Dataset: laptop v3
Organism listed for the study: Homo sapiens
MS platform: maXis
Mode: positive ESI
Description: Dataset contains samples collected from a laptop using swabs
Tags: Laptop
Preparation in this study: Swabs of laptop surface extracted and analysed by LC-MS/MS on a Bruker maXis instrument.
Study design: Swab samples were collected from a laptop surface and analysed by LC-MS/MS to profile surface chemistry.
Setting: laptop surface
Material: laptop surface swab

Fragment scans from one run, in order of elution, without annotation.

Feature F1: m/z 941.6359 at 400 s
strong (>30%): 941.638
medium (5-30%): 647.380 937.590 939.548 937.549 159.112 178.101 419.750 319.222 939.635 261.188 517.362 799.469 158.964 535.797 578.383 625.449 629.420

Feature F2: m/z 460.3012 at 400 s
strong (>30%): 460.300
weak (<5%): 159.117 458.293 442.332 441.326 243.170 457.788 375.168 300.277 458.339 311.261 138.147 157.082 331.197 239.171 290.184 314.187 380.332

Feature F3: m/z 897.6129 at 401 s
strong (>30%): 897.614
medium (5-30%): 895.559 184.068
weak (<5%): 894.574 301.177 387.204 185.080 497.347 349.196 479.392 627.381 335.124 389.213 446.293 522.361 165.092 371.173 894.651

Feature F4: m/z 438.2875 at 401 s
strong (>30%): 438.287
weak (<5%): 109.088 123.114 220.183 253.207 314.120 135.116 137.135 377.222 118.085 314.296 435.798 333.208 346.204 171.125 241.192 179.076 104.114

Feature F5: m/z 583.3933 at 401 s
strong (>30%): 583.390
medium (5-30%): 581.412 581.380
weak (<5%): 580.355 463.751 111.114 241.087 293.173 308.220 436.243 262.250 581.352 295.196 347.137 239.140 346.126 293.108 397.218

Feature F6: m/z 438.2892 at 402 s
strong (>30%): 438.288
weak (<5%): 435.317 221.084 339.294 155.141 201.209 259.235 243.170 435.774 145.104 299.168 427.158 203.018 178.032 245.046 363.229 185.135 327.123

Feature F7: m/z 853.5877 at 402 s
strong (>30%): 853.584
weak (<5%): 291.158 537.346 369.218 615.421 851.586 851.523 851.545 850.546 109.105 292.207 165.151 208.116 256.174 299.172 351.224 365.225 761.760

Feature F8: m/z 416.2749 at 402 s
strong (>30%): 416.275
medium (5-30%): 414.265 163.113 413.755 185.157 413.325 125.101 219.219 273.258 291.198 315.080 319.298 359.225 107.085
weak (<5%): 169.035 271.207 160.117 162.139

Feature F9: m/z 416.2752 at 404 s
strong (>30%): 416.275
medium (5-30%): 414.319 413.323 121.119 372.243 159.134 395.367 165.054 138.093 302.210 329.862 99.044 397.285 301.143 353.258 175.114 151.115 379.320

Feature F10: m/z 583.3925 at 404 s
strong (>30%): 583.393
medium (5-30%): 581.366 581.398 581.385
weak (<5%): 326.233 109.102 581.499 329.165 237.169 385.351 395.179 185.092 347.188 575.351 257.199 293.135 349.185 438.288

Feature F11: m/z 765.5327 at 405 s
strong (>30%): 765.532
weak (<5%): 184.892 763.514 104.071 271.243 549.373 463.335 486.317 729.548 151.108 268.130 389.370 422.241 676.562 328.195 187.151 635.329 314.077

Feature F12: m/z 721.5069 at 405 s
strong (>30%): 721.507
weak (<5%): 719.451 493.318 718.446 267.117 717.459 477.322 149.065 421.249 717.494 705.462 175.151 189.126 333.142 110.108 180.083 306.163 370.185

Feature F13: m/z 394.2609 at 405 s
strong (>30%): 159.114 145.102 109.100 394.256 107.087 131.091 213.165 133.098 147.114 177.173 95.087 243.113 261.265 144.095 163.150 121.101 157.097 151.154

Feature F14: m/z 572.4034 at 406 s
strong (>30%): 572.395 569.381 161.094 313.272 186.120 299.189 447.302 329.178 359.263 281.153 317.169 570.380 483.825 371.249 563.388 163.113 183.109 269.102

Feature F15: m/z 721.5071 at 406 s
strong (>30%): 721.507
weak (<5%): 719.453 419.231 718.448 209.117 465.389 647.062 465.329 521.283

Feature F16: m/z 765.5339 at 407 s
strong (>30%): 765.532
medium (5-30%): 763.496 241.130 181.123 244.959 763.294 233.074 582.417 281.214 396.196 480.250 151.118 723.466 109.065 176.119 222.072 283.024 421.251

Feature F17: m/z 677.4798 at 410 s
strong (>30%): 677.479
medium (5-30%): 349.271 675.470 675.414 538.368 598.422 674.459 133.100 191.111 617.453
weak (<5%): 504.295 277.223 370.185 337.103 192.113 173.131 354.259 453.344

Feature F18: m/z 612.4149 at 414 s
strong (>30%): 612.413
medium (5-30%): 609.392 610.393 609.442
weak (<5%): 335.161 303.241 203.054 317.171 392.351 548.354 167.135 401.276 545.388 297.143 178.165 209.133 236.148 577.557

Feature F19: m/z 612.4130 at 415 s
strong (>30%): 612.411
medium (5-30%): 610.400 203.050
weak (<5%): 317.178 609.364 339.253 203.143 345.201 135.112 609.412 175.147 315.164 582.357 379.192 571.398 609.312 207.070 298.869

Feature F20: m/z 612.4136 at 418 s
strong (>30%): 612.412
medium (5-30%): 317.175 609.401 593.425 610.377 329.169 595.409 228.089 287.172 297.132 318.187 610.394 277.213 114.043 543.361 595.453 435.322 161.827

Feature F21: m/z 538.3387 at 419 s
strong (>30%): 538.341
medium (5-30%): 535.327 536.325 282.218 149.099 357.870 471.288 107.089 330.209 353.273 169.078 457.350 225.078 261.121 125.117 163.122 522.383 220.912

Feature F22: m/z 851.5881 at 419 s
strong (>30%): 289.098 370.306 849.518 683.468 737.482 788.410 807.981 635.426 113.140 289.209 245.158 291.168 508.303 207.102 751.180 156.173 407.340 593.536

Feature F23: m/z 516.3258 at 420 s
strong (>30%): 516.327 513.357
medium (5-30%): 514.362 415.264 499.354 125.059 354.103 481.815 193.939 368.148 315.210 352.261 407.107 485.366 125.095 149.100 261.139 321.259

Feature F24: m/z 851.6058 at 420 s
strong (>30%): 851.605
medium (5-30%): 849.464 193.122 184.079
weak (<5%): 121.104 522.348 325.158 538.370 849.620 393.236 848.478 848.600 66.041 249.153 361.188 133.099 694.504 433.265

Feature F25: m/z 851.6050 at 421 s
strong (>30%): 851.608
medium (5-30%): 849.534 349.199
weak (<5%): 184.075 848.576 847.521 531.360 665.468 187.105 791.466 151.147 351.209 95.049 104.120 179.108 257.308 848.522 339.187

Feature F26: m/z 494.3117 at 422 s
strong (>30%): 494.315
medium (5-30%): 381.277 267.155 201.121 107.050 491.331 215.189 95.086 359.323 492.336 105.059 219.245 256.135 424.304 161.102 203.181 327.282 439.371

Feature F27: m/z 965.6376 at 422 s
strong (>30%): 965.640
medium (5-30%): 961.594 663.488 901.567 115.039 962.642 483.385 963.603 410.247 719.401 679.385 963.627 617.438 872.606 110.071 134.915 684.463 550.320

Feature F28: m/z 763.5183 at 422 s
strong (>30%): 763.517
medium (5-30%): 760.505 761.528 717.525 365.132 760.462 315.157 314.285 424.321 139.116 563.384 83.906 494.291 183.122 257.148 339.150 193.120 421.261

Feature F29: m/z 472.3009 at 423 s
strong (>30%): 165.085 121.097 199.094 125.098 347.264 136.086 313.274 73.108 263.240 189.090 111.119 158.964 107.081 437.302 168.071 173.102 378.209 453.335

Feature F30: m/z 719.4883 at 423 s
strong (>30%): 719.492
medium (5-30%): 717.461 419.233 650.431 437.269 432.306 263.056 323.161 205.120 249.110 716.478 219.139 651.443 218.066 90.974 154.125 177.128 303.151
